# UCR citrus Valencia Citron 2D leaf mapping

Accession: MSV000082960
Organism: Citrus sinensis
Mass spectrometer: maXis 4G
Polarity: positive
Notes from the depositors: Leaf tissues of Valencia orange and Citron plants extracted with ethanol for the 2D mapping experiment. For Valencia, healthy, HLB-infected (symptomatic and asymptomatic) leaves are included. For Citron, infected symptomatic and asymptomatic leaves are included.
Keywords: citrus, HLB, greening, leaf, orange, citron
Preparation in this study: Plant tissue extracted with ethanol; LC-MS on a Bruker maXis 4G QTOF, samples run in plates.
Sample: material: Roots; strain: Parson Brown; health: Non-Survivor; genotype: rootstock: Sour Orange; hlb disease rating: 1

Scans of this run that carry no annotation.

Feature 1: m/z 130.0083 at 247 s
{"data": [[97.0080, 999], [130.0073, 564], [88.0520, 342], [86.0060, 214], [106.9924, 179]]}

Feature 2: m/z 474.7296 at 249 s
{"data": [[474.7310, 999], [465.7218, 139], [354.6601, 85], [472.2192, 59], [296.1147, 57], [460.2201, 54], [239.9161, 51], [131.0839, 46], [459.7246, 44], [452.1764, 41], [473.1100, 41], [460.7306, 39], [179.0367, 37], [177.0844, 36], [231.0995, 36], [472.1630, 36], [400.8487, 35], [181.1023, 34], [210.0783, 34], [252.0894, 34], [261.1064, 34], [321.0783, 34]]}

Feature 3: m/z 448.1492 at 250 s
{"data": [[396.1436, 999], [426.1534, 476], [426.6599, 321], [279.0400, 206], [288.0877, 155], [261.0313, 133], [324.1200, 120], [280.0364, 115], [155.0694, 111], [177.0082, 109], [417.1538, 109], [347.0335, 106], [158.9914, 104], [214.1648, 104], [289.1648, 102], [189.0095, 100], [173.0927, 97], [229.0907, 97], [98.9745, 95], [131.0863, 93], [183.1048, 91], [183.0784, 86]]}

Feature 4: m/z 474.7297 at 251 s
{"data": [[474.7303, 999], [466.2305, 117], [472.2259, 100], [465.7278, 71], [460.2258, 67], [459.7229, 51], [431.2036, 48], [460.7285, 48], [230.0724, 41], [473.1764, 36], [181.0691, 35], [288.0696, 34], [452.1897, 34], [326.1686, 33], [197.0755, 32], [203.0740, 32], [379.6972, 31], [244.1017, 30], [292.1540, 30], [412.6937, 30], [232.0878, 29], [234.1200, 29]]}

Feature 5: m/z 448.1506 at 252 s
{"data": [[396.1407, 999], [288.0831, 691], [426.1575, 546], [273.0614, 484], [245.1364, 367], [380.0665, 265], [431.2271, 246], [324.1380, 215], [213.0906, 191], [311.0063, 183], [337.1371, 176], [106.0640, 172], [189.0060, 172], [322.0216, 172], [315.1163, 168], [243.1102, 160], [280.0919, 160], [426.6636, 160], [121.0719, 156], [365.0461, 152], [357.1474, 148], [289.0800, 144]]}

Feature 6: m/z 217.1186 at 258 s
{"data": [[184.0386, 999], [193.0605, 911], [150.0547, 705], [161.0410, 543], [199.0586, 529], [208.0411, 485], [133.0415, 470], [143.0112, 456], [145.1000, 456], [177.0290, 411], [169.0365, 382], [175.0770, 382], [177.0777, 382], [207.0419, 382], [151.9405, 353], [167.0620, 353], [205.9415, 353], [179.0884, 338], [151.0548, 323], [184.9914, 323], [201.1285, 264]]}

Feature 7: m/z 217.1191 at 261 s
{"data": [[217.1219, 999], [175.0265, 735], [184.0334, 356], [193.0605, 195], [203.0558, 176], [193.0304, 96], [85.0635, 92], [156.9648, 84], [174.9559, 84], [119.0012, 80], [159.0470, 73], [86.9613, 69], [215.0169, 61], [187.0351, 57], [189.9076, 46], [212.8809, 42]]}

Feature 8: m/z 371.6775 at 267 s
{"data": [[371.6793, 999], [349.6659, 219], [340.6566, 128], [350.1613, 125], [326.6609, 44], [327.6518, 44], [120.0847, 42], [305.1332, 42], [306.1356, 42], [233.1067, 41], [335.6574, 41], [294.0673, 40], [187.0695, 33], [362.6761, 33], [327.1572, 29], [328.1462, 28], [339.6791, 28], [320.1479, 26], [224.0396, 25], [238.1832, 25], [258.0764, 25], [312.0959, 25]]}

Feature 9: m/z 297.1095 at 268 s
{"data": [[297.1096, 999], [282.0970, 73], [189.0583, 56], [289.1257, 47], [268.1103, 38], [275.7601, 38], [264.0527, 37], [204.9355, 36], [257.0910, 34], [225.0357, 33], [295.2239, 33], [274.0862, 31], [152.8651, 30], [238.9915, 30], [256.1078, 30], [120.9912, 29], [276.1039, 29], [81.0619, 28], [85.0653, 28], [201.0508, 28], [246.0684, 28], [265.0524, 28]]}

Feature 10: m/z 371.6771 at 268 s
{"data": [[371.6763, 999], [350.1641, 227], [349.6654, 209], [362.6721, 125], [250.1263, 83], [350.6642, 78], [328.1612, 73], [341.1644, 73], [295.1577, 68], [152.0662, 65], [269.1076, 63], [240.1187, 60], [248.9401, 58], [129.0364, 55], [183.0553, 53], [191.0965, 53], [346.0544, 53], [276.1176, 52], [335.6643, 52], [363.1776, 52], [354.8879, 50], [207.0998, 48]]}

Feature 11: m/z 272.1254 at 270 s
{"data": [[229.0731, 999], [257.0678, 560], [226.0855, 271], [184.0746, 229], [130.0693, 193], [249.0832, 193], [257.1424, 187], [172.0812, 181], [233.0796, 181], [177.1312, 169], [251.0642, 169], [222.0444, 162], [232.0954, 162], [233.1791, 156], [105.0338, 150], [174.0910, 150], [221.1023, 150], [230.1750, 144], [265.7927, 144], [160.0096, 132], [213.0223, 126], [158.0324, 120]]}

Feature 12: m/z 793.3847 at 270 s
{"data": [[793.3878, 999], [775.3785, 100], [405.1791, 53], [721.4077, 52], [765.3825, 47], [675.3899, 34], [160.0915, 32], [429.0388, 31], [521.2877, 30], [746.5703, 30], [689.2188, 28], [207.0631, 27], [324.1655, 26], [547.2588, 26], [757.7029, 26], [391.1461, 26], [187.0854, 25], [708.2411, 24], [730.1830, 23], [406.2011, 22], [448.1489, 22], [783.7665, 22]]}

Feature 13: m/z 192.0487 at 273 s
{"data": [[169.0342, 999], [178.0409, 694], [187.0442, 644], [181.0470, 169], [143.0854, 143], [118.0436, 133], [190.0496, 133], [178.2302, 129], [158.0271, 106], [127.0536, 103], [182.0543, 100], [160.0273, 96], [128.0281, 93], [134.0175, 83], [119.0098, 80], [172.0291, 80], [144.0881, 76], [170.9707, 70], [175.1168, 70], [162.0378, 63], [165.0437, 63], [186.9744, 60]]}

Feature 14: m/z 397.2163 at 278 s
{"data": [[303.1387, 999], [173.0957, 307], [155.0863, 207], [199.1109, 200], [304.1426, 186], [397.2129, 155], [197.0915, 123], [265.1579, 119], [171.0817, 94], [251.1424, 90], [145.0660, 74], [184.0867, 67], [289.1592, 67], [219.0783, 65], [157.0614, 63], [185.0944, 58], [200.1190, 58], [165.0712, 54], [223.1137, 54], [270.0962, 51], [131.0469, 49], [294.1220, 49]]}

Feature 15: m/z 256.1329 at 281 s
{"data": [[205.0495, 999], [256.1359, 906], [135.0782, 466], [105.0337, 455], [217.0479, 363], [229.0448, 303], [227.0702, 274], [201.0537, 270], [212.0441, 211], [161.0592, 189], [190.0233, 163], [233.0861, 155], [224.0468, 152], [244.0708, 152], [145.0615, 148], [232.9272, 144], [149.0533, 137], [189.0499, 137], [129.0694, 133], [234.9438, 133], [199.0736, 130], [171.0747, 96]]}

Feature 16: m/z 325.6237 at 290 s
{"data": [[282.0940, 999], [294.1006, 482], [302.0856, 375], [113.9636, 365], [271.0844, 345], [227.0669, 325], [203.0329, 320], [188.0685, 279], [95.0117, 249], [268.1024, 249], [297.1201, 243], [157.0498, 238], [285.0923, 233], [210.0745, 208], [308.1732, 203], [279.1356, 172], [152.0184, 162], [206.0794, 162], [214.0747, 162], [299.9768, 162], [287.8639, 157], [293.0796, 152]]}

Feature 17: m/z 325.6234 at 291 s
{"data": [[302.0877, 999], [282.0921, 948], [113.9628, 914], [294.1014, 643], [231.0838, 517], [271.0862, 474], [106.0348, 449], [253.0910, 440], [305.1145, 440], [292.0849, 423], [95.0124, 372], [285.1163, 356], [227.0534, 347], [209.0224, 322], [239.0653, 322], [249.1290, 322], [297.1192, 322], [289.1247, 296], [213.0008, 288], [187.1193, 279], [205.0490, 279], [141.0754, 271]]}

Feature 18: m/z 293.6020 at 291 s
{"data": [[282.0941, 999], [251.0658, 165], [160.0841, 105], [255.2539, 102], [137.0573, 96], [213.0482, 96], [291.0958, 91], [228.0717, 89], [181.0598, 85], [179.0918, 82], [204.0567, 82], [230.7549, 80], [229.0836, 78], [273.0989, 76], [167.0733, 73], [179.0540, 69], [227.0629, 69], [243.0932, 69], [255.0968, 69], [203.1797, 67], [239.0235, 67], [201.0376, 65]]}

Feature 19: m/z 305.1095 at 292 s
{"data": [[303.1039, 999], [288.0821, 574], [289.0829, 133], [282.0922, 121], [231.1020, 90], [273.0550, 89], [260.1032, 74], [258.0697, 67], [245.0672, 63], [272.0475, 60], [268.0993, 58], [294.1020, 55], [251.0944, 52], [189.0546, 51], [259.0828, 51], [271.0778, 51], [287.0904, 49], [266.1092, 47], [221.0576, 46], [189.0945, 44], [245.1074, 44], [231.0736, 43]]}

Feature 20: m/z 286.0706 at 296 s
{"data": [[286.0714, 999], [215.0596, 165], [258.0791, 84], [187.0636, 81], [253.0759, 65], [256.0618, 60], [271.0840, 58], [273.0388, 52], [284.2619, 45], [214.0488, 42], [240.0664, 36], [223.0645, 34], [228.0659, 32], [252.1078, 31], [243.0538, 30], [253.9275, 29], [282.0959, 28], [82.9413, 27], [199.0520, 27], [134.9962, 25], [187.1377, 25], [210.0558, 24]]}

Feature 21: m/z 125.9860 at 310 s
{"data": [[84.9593, 999], [102.9680, 192], [120.9993, 107], [97.0293, 104], [108.0417, 76], [125.9846, 69]]}

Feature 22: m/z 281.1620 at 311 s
{"data": [[281.1639, 999], [264.2400, 106], [97.0882, 84], [256.9279, 79], [86.0658, 71], [161.1319, 71], [259.1836, 71], [230.1155, 68], [248.0639, 68], [270.9147, 68], [140.0362, 62], [279.2101, 62], [219.1791, 60], [165.1669, 54], [229.0869, 54], [253.9064, 54], [159.0423, 49], [223.2249, 43], [238.9175, 43], [256.9601, 43], [230.0470, 33]]}

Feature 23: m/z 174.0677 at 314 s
{"data": [[150.0148, 999], [174.0699, 203], [131.9967, 200], [149.9383, 153], [122.0207, 132], [162.0635, 118], [148.0342, 114], [155.0484, 114], [157.0441, 114], [137.0252, 111], [151.0152, 111], [153.0459, 107], [105.0319, 103], [170.0419, 103], [172.0666, 96], [88.0140, 93], [136.0316, 93], [151.9447, 89], [99.0055, 86], [90.9028, 75], [164.0501, 75], [95.0491, 71]]}

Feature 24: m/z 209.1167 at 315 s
{"data": [[194.0939, 999], [168.0764, 859], [209.1143, 636], [184.9689, 421], [125.9854, 272], [84.9607, 265], [162.0061, 176], [169.0799, 166], [179.0697, 159], [151.0751, 128], [185.0467, 128], [120.9518, 113], [149.0628, 99], [153.0548, 96], [142.9821, 94], [125.9669, 84], [97.9965, 82], [176.0460, 77], [195.0970, 77], [134.9474, 75], [202.9755, 75], [134.0674, 67]]}

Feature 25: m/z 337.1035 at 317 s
{"data": [[337.1037, 999], [98.9752, 274], [116.9852, 255], [229.1029, 209], [282.1151, 197], [234.0951, 182], [192.0623, 164], [158.0092, 158], [139.9964, 156], [312.9212, 146], [304.1083, 144], [135.0777, 142], [274.0917, 142], [149.0941, 138], [153.0061, 138], [215.0388, 130], [216.1177, 130], [250.1011, 126], [134.9982, 116], [154.0786, 116], [213.0910, 116], [256.0821, 115]]}

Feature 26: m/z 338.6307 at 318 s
{"data": [[337.1046, 999], [98.9755, 379], [243.0964, 370], [116.9867, 349], [134.9954, 280], [158.0102, 203], [234.0874, 181], [216.1140, 180], [273.1133, 157], [171.0803, 135], [225.0846, 129], [176.0247, 118], [217.1587, 107], [215.1063, 102], [252.0972, 97], [295.1128, 92], [264.1024, 82], [157.0991, 81], [161.0586, 78], [211.0898, 76], [259.1078, 76], [238.1005, 72]]}

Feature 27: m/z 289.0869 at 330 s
{"data": [[275.0759, 999], [266.0704, 874], [229.0856, 330], [257.0666, 252], [251.0667, 118], [276.0769, 114], [175.0400, 93], [269.0800, 72], [285.0453, 66], [287.0847, 60], [284.0798, 53], [211.0758, 51], [230.0898, 51], [278.0802, 50], [185.0580, 48], [248.0551, 45], [273.0674, 35], [267.0741, 34], [183.0831, 34], [165.0701, 32], [161.0368, 30], [170.0424, 29]]}

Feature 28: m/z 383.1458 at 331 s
{"data": [[383.1458, 999], [371.1046, 351], [266.0697, 194], [275.0745, 125], [380.1077, 91], [303.0546, 83], [257.0658, 82], [229.0860, 58], [362.0992, 47], [285.0442, 33], [175.0401, 31], [372.1048, 28], [155.0887, 28], [211.0749, 24], [321.0652, 22], [276.0725, 18], [159.0459, 14], [381.1060, 14], [267.0725, 13], [281.0789, 13], [371.3520, 12], [183.0832, 11]]}

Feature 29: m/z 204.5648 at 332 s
{"data": [[193.0594, 999], [192.0376, 913], [172.0267, 687], [185.0580, 500], [170.0377, 398], [194.0595, 382], [109.1018, 367], [169.0247, 367], [147.1189, 351], [143.0309, 343], [152.0288, 297], [121.1067, 289], [139.9850, 281], [143.0889, 258], [174.9753, 258], [183.0773, 258], [182.0340, 250], [109.0848, 219], [170.0168, 219], [161.0365, 211], [131.9732, 203], [160.0663, 203]]}

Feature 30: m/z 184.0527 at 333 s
{"data": [[170.0406, 999], [161.0382, 578], [179.0478, 450], [182.0513, 200], [152.0304, 164], [124.0357, 105], [131.9741, 75], [172.9554, 69], [159.9683, 67], [175.0405, 59], [172.0462, 55], [106.0232, 54], [161.0074, 52], [128.0635, 50], [147.0397, 50], [168.0415, 50], [184.0501, 50], [145.0436, 48], [153.0707, 46], [133.0391, 44], [155.0779, 44], [162.0436, 42]]}

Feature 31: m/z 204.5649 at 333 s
{"data": [[160.0173, 999], [170.0391, 749], [192.0386, 624], [161.0379, 462], [169.0217, 462], [133.1019, 443], [191.0533, 356], [121.0991, 318], [185.0554, 306], [193.0589, 268], [182.0536, 262], [152.1846, 250], [161.1453, 237], [168.0076, 237], [99.9911, 231], [175.0418, 231], [179.0324, 219], [164.0963, 200], [108.9559, 187], [183.0329, 187], [193.2296, 187], [128.0652, 181]]}

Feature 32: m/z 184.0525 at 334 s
{"data": [[170.0425, 999], [161.0361, 858], [179.0460, 643], [152.0288, 175], [157.0661, 136], [97.9689, 135], [184.0518, 133], [141.9595, 105], [128.0586, 97], [142.0457, 87], [133.0390, 81], [166.0753, 74], [180.0546, 73], [153.0748, 66], [135.0392, 60], [161.9731, 58], [182.0410, 58], [130.0725, 57], [158.0240, 57], [172.1517, 57], [160.0181, 53], [161.1660, 51]]}

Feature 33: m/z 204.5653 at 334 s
{"data": [[192.0336, 999], [170.0407, 974], [161.0381, 862], [160.0176, 712], [183.0352, 537], [172.0213, 462], [193.0293, 462], [95.0834, 412], [120.0879, 387], [179.0397, 375], [195.0532, 375], [193.0583, 350], [123.1132, 325], [143.0297, 325], [105.0452, 312], [119.0820, 312], [141.0741, 300], [175.0350, 300], [128.0614, 275], [147.1126, 262], [173.0480, 262], [183.0686, 262]]}

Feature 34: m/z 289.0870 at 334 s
{"data": [[266.0704, 999], [275.0749, 866], [229.0845, 508], [251.0682, 247], [257.0661, 175], [276.0779, 129], [285.0463, 113], [161.0374, 93], [175.0392, 93], [287.0797, 92], [275.0369, 85], [155.0834, 74], [170.0399, 71], [152.0296, 58], [259.0633, 54], [211.0728, 54], [273.0656, 52], [269.0812, 50], [266.2295, 43], [244.0584, 38], [173.0596, 37], [176.0420, 37]]}

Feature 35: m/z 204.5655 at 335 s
{"data": [[172.0268, 999], [152.0319, 756], [192.0402, 670], [147.1152, 658], [160.0126, 573], [173.0388, 500], [145.1087, 475], [161.1295, 475], [161.0315, 451], [179.0458, 451], [169.0180, 354], [192.0145, 354], [129.0717, 341], [155.0817, 341], [169.0623, 341], [192.0735, 329], [170.0346, 317], [203.0342, 305], [200.0420, 293], [193.0621, 280], [97.1070, 268], [121.0995, 256]]}

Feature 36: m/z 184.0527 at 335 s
{"data": [[170.0430, 999], [161.0366, 706], [179.0468, 364], [152.0304, 272], [143.0332, 153], [173.0494, 106], [128.0694, 102], [182.0495, 99], [133.9808, 92], [162.0386, 92], [155.0828, 80], [133.0485, 78], [164.0489, 68], [177.1383, 60], [158.9872, 58], [171.0408, 54], [160.9551, 51], [84.9510, 49], [159.9695, 49], [147.0358, 46], [141.9605, 44], [162.0070, 44]]}

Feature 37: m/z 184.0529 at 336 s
{"data": [[170.0437, 999], [179.0458, 717], [161.0349, 664], [182.0488, 443], [152.0313, 258], [159.9646, 211], [180.0525, 165], [184.0533, 152], [173.0446, 102], [171.0813, 100], [130.0761, 93], [171.0423, 89], [113.9641, 79], [179.9356, 77], [97.9679, 73], [128.0633, 73], [179.0035, 67], [177.9779, 63], [84.9609, 59], [105.0325, 59], [133.9777, 59], [141.0681, 59]]}

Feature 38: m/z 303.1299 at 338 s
{"data": [[240.1083, 999], [206.0823, 361], [249.1101, 266], [271.1127, 170], [272.0735, 145], [205.1019, 141], [207.1125, 123], [239.1071, 98], [283.1165, 95], [269.0653, 93], [261.1552, 86], [298.0868, 86], [205.0696, 84], [207.0796, 84], [193.1022, 82], [291.1650, 79], [203.0897, 75], [264.1314, 75], [288.0554, 75], [213.0693, 73], [226.0959, 73], [251.0581, 73]]}

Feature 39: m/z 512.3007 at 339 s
{"data": [[512.3007, 999], [509.1572, 813], [281.0777, 640], [510.1560, 309], [510.1810, 261], [299.0865, 234], [282.0804, 198], [267.0645, 181], [251.0664, 156], [478.0906, 153], [390.1234, 150], [322.1024, 145], [354.1443, 142], [229.0910, 139], [268.0657, 131], [270.0812, 128], [285.0382, 109], [212.0905, 100], [470.1592, 100], [496.1248, 100], [459.6935, 97], [510.0720, 95]]}

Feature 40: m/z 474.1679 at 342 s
{"data": [[246.0882, 999], [251.0674, 438], [247.0936, 207], [229.0882, 181], [371.1082, 150], [269.0777, 119], [266.0717, 107], [275.0735, 81], [380.1109, 79], [303.0637, 78], [360.1131, 67], [285.0439, 63], [249.1820, 62], [189.0544, 61], [257.0858, 50], [243.0832, 48], [357.1273, 46], [361.1540, 41], [255.0717, 39], [305.8302, 36], [360.0285, 36], [298.0785, 35]]}

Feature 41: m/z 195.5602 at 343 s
{"data": [[170.0419, 999], [161.0359, 688], [179.0467, 482], [193.0561, 333], [184.0559, 191], [182.0510, 179], [152.0329, 137], [173.0440, 114], [161.2009, 108], [191.0602, 76], [181.0433, 70], [133.0426, 68], [152.0953, 66], [152.1917, 60], [162.0420, 52], [131.0496, 45], [163.9528, 44], [179.0143, 40], [172.0934, 37], [161.1543, 36], [123.9993, 35], [171.0428, 35]]}

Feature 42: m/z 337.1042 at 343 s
{"data": [[337.1059, 999], [316.0935, 120], [335.1310, 76], [283.0858, 75], [312.9338, 71], [113.9024, 61], [325.1042, 59], [193.1587, 52], [309.1110, 50], [127.1111, 49], [249.0596, 48], [237.1001, 46], [294.1008, 45], [253.1099, 44], [309.1469, 42], [97.0490, 40], [282.0918, 38], [298.0988, 38], [199.1220, 37], [278.3169, 37], [306.1340, 37], [119.0878, 35]]}

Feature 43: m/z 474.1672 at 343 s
{"data": [[246.0879, 999], [229.0844, 787], [251.0665, 427], [266.0711, 418], [371.1037, 418], [269.0816, 369], [249.1794, 233], [303.0493, 226], [380.1146, 226], [257.0694, 201], [230.0898, 161], [455.2042, 150], [175.0457, 136], [211.0719, 136], [247.0916, 131], [360.1138, 125], [246.0550, 118], [285.0445, 118], [237.0841, 104], [199.1145, 99], [361.1806, 99], [389.8872, 99]]}

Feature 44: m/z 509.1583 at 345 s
{"data": [[281.0775, 999], [251.0661, 284], [299.0880, 211], [269.0790, 118], [282.0811, 111], [401.1163, 74], [252.0704, 54], [259.0959, 52], [305.0864, 41], [395.1116, 29], [300.0876, 27], [410.1180, 26], [506.1465, 23], [296.0789, 21], [301.0905, 20], [402.1134, 20], [290.0823, 19], [509.1545, 19], [322.1272, 18], [229.0473, 18], [272.0651, 18], [303.0559, 17]]}

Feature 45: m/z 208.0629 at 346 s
{"data": [[194.0532, 999], [185.0457, 915], [208.0624, 348], [176.0392, 292], [143.9987, 258], [200.0505, 199], [128.9512, 171], [128.0602, 168], [174.9879, 168], [162.0066, 115], [183.0752, 115], [125.9713, 102], [149.0231, 99], [179.0337, 96], [185.1491, 96], [193.0629, 93], [197.0316, 93], [161.0167, 90], [199.0553, 90], [129.0632, 87], [136.0462, 87], [197.0549, 87]]}

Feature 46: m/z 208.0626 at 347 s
{"data": [[185.0459, 999], [194.0528, 822], [208.0626, 346], [176.0454, 147], [183.0801, 136], [200.0475, 107], [199.0592, 76], [162.0056, 74], [144.0032, 67], [197.0551, 65], [157.0617, 63], [183.0434, 59], [194.0893, 59], [156.0228, 56], [195.0460, 53], [190.8029, 52], [185.0944, 49], [190.9146, 47], [141.0296, 45], [179.0256, 44], [188.0481, 44], [114.9694, 43]]}

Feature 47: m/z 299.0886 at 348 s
{"data": [[281.0772, 999], [259.0929, 768], [243.0666, 561], [289.0714, 454], [297.1154, 363], [170.0723, 355], [213.0466, 347], [229.0506, 330], [296.0888, 330], [120.0818, 314], [260.0988, 314], [287.0812, 297], [187.0694, 289], [248.0175, 281], [258.0491, 281], [292.0647, 272], [294.2294, 272], [286.0981, 264], [288.0779, 264], [256.0460, 239], [265.0802, 239], [266.9533, 239]]}

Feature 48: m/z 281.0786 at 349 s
{"data": [[281.0770, 999], [181.0913, 91], [196.1090, 59], [266.1542, 24], [203.0741, 15], [275.0588, 13], [180.0872, 11], [244.0519, 11], [279.0911, 11], [171.0819, 11], [169.0586, 10], [269.0695, 9], [270.0748, 9], [168.0797, 9], [239.1003, 9], [195.0984, 8], [144.9274, 8], [147.9941, 8], [238.1194, 8], [258.0751, 8], [272.0663, 7], [133.0245, 7]]}

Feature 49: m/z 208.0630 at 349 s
{"data": [[194.0527, 999], [185.0490, 966], [167.0444, 404], [84.9571, 360], [125.9901, 279], [176.0408, 228], [143.9846, 206], [199.0564, 187], [208.0635, 169], [175.9842, 158], [200.0472, 151], [195.0477, 136], [95.0885, 125], [147.0102, 121], [123.0273, 118], [197.0552, 118], [111.0418, 114], [171.0804, 107], [155.0917, 103], [160.0474, 103], [170.0276, 103], [192.8446, 103]]}

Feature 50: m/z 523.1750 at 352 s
{"data": [[523.1728, 999], [281.0764, 525], [282.0800, 120], [521.1622, 62], [265.0863, 44], [297.0568, 36], [257.0654, 35], [266.0808, 35], [267.0629, 33], [319.0504, 29], [392.0741, 28], [230.0542, 28], [434.0801, 26], [272.0543, 25], [311.0342, 25], [357.1035, 25], [431.0234, 25], [233.0962, 24], [244.0555, 24], [397.1358, 24], [179.0905, 23], [507.3653, 23]]}

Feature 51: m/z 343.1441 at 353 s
{"data": [[245.0806, 999], [175.0383, 819], [222.0893, 693], [227.0705, 526], [119.0485, 227], [343.1461, 218], [341.1221, 208], [221.1073, 190], [217.0840, 178], [163.0751, 161], [319.0950, 157], [85.0641, 131], [329.1357, 110], [91.0538, 101], [171.0808, 98], [191.0297, 96], [278.9187, 96], [309.1114, 96], [312.0732, 94], [147.0446, 89], [223.0908, 89], [135.9884, 87]]}

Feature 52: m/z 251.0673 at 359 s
{"data": [[251.0701, 999], [219.1701, 186], [204.1165, 181], [241.0727, 152], [124.1125, 142], [157.0244, 142], [235.0822, 142], [215.0578, 122], [133.0987, 118], [214.9168, 113], [207.1087, 103], [212.2310, 103], [152.9434, 88], [218.0632, 88], [161.1266, 83], [166.0887, 83], [220.1716, 83], [234.9599, 78], [123.8525, 69], [247.0809, 64]]}

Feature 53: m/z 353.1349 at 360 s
{"data": [[353.1344, 999], [349.0545, 300], [331.0433, 233], [351.1826, 207], [145.0650, 169], [293.1581, 158], [213.1271, 154], [119.0877, 128], [331.1327, 124], [183.0807, 120], [351.1467, 120], [120.0373, 113], [131.8224, 113], [351.0635, 109], [147.0460, 105], [196.0760, 105], [280.8887, 105], [198.0934, 101], [145.0959, 98], [271.0539, 98], [337.1356, 98], [121.0648, 94]]}

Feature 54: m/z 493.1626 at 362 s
{"data": [[265.0827, 999], [266.0876, 181], [280.0871, 172], [271.0817, 159], [385.1210, 136], [376.1171, 124], [262.0766, 123], [251.0716, 103], [189.0577, 87], [273.0818, 85], [317.0686, 82], [243.1021, 61], [299.0620, 57], [289.0907, 55], [269.0803, 48], [318.0810, 48], [225.0908, 45], [168.0434, 42], [384.1370, 40], [378.1107, 35], [283.0823, 33], [370.1060, 31]]}

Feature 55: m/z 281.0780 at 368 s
{"data": [[281.0771, 999], [280.9975, 10], [281.1536, 7]]}

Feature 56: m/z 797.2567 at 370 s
{"data": [[281.0775, 999], [539.1658, 386], [299.0895, 350], [282.0813, 143], [540.1730, 88], [300.0934, 65], [283.0829, 27], [536.1636, 23], [322.1049, 15], [301.0934, 13], [541.1902, 13], [541.1639, 10]]}

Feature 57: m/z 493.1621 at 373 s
{"data": [[265.0833, 999], [386.1134, 313], [266.0836, 230], [251.0715, 192], [259.1085, 145], [491.1499, 145], [272.0777, 141], [491.2289, 119], [252.0581, 92], [203.0694, 89], [244.0621, 87], [303.0558, 87], [261.2250, 85], [229.0799, 83], [493.1638, 81], [156.0385, 74], [175.0353, 74], [446.6782, 74], [105.0337, 66], [171.0826, 66], [306.1103, 66], [468.1010, 66]]}

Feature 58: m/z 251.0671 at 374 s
{"data": [[251.0706, 999], [107.0457, 166], [134.9947, 121], [219.1740, 121], [159.0293, 87], [151.0389, 80], [203.9453, 80], [110.9797, 73], [231.0674, 73], [161.0992, 62], [193.0161, 62], [186.9325, 52], [208.2072, 42]]}

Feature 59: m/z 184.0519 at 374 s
{"data": [[161.0348, 999], [179.0461, 973], [170.0423, 729], [97.9694, 365], [152.0317, 275], [152.0648, 222], [164.8313, 196], [133.0424, 185], [124.0366, 159], [113.9597, 153], [161.1888, 153], [172.0174, 153], [161.9508, 148], [173.0564, 148], [160.0456, 137], [161.9911, 137], [141.9909, 132], [142.9522, 132], [129.0646, 122], [157.0682, 122], [162.9692, 122], [174.9847, 122]]}

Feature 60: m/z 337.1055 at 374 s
{"data": [[337.1057, 999], [297.1206, 157], [276.9119, 151], [315.6579, 105], [252.1167, 102], [284.0066, 99], [136.0618, 93], [166.0178, 93], [323.3634, 93], [229.0477, 87], [244.0679, 87], [183.0719, 84], [277.0848, 84], [298.1058, 82], [331.3962, 82], [149.0073, 79], [183.0568, 79], [205.0476, 79], [197.0946, 76], [263.1825, 76], [308.0841, 76], [313.9219, 76]]}

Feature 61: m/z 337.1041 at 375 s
{"data": [[337.1073, 999], [217.1558, 151], [245.7928, 115], [224.7917, 112], [297.1064, 106], [325.8636, 106], [335.2232, 103], [243.1100, 97], [123.1129, 94], [238.0898, 91], [79.0518, 88], [289.0759, 82], [91.0536, 79], [316.0837, 79], [86.0683, 76], [131.0908, 76], [233.0029, 76], [270.9572, 76], [161.1312, 70], [224.1118, 70], [257.0501, 70], [294.7831, 70]]}

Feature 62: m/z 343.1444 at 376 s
{"data": [[222.0915, 999], [224.1067, 718], [105.0335, 573], [343.1452, 513], [221.1074, 369], [119.0493, 328], [223.0961, 150], [91.0545, 96], [122.0592, 50], [240.0978, 26], [106.0382, 23], [118.0682, 23], [225.1101, 21], [325.1443, 21], [77.0389, 16], [194.0977, 14], [190.0637, 12], [272.9633, 12], [292.8377, 12], [104.9898, 11], [215.0216, 11], [263.1539, 11]]}

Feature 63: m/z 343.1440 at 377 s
{"data": [[222.0906, 999], [105.0335, 580], [343.1457, 552], [224.1053, 510], [221.1073, 445], [119.0494, 269], [223.0938, 177], [91.0544, 155], [118.0663, 74], [122.0601, 66], [120.0528, 63], [261.0764, 58], [194.1000, 43], [243.0654, 35], [262.0815, 32], [189.0180, 28], [282.0675, 26], [207.8619, 22], [218.0703, 21], [213.0616, 21], [311.2386, 20], [161.0558, 19]]}
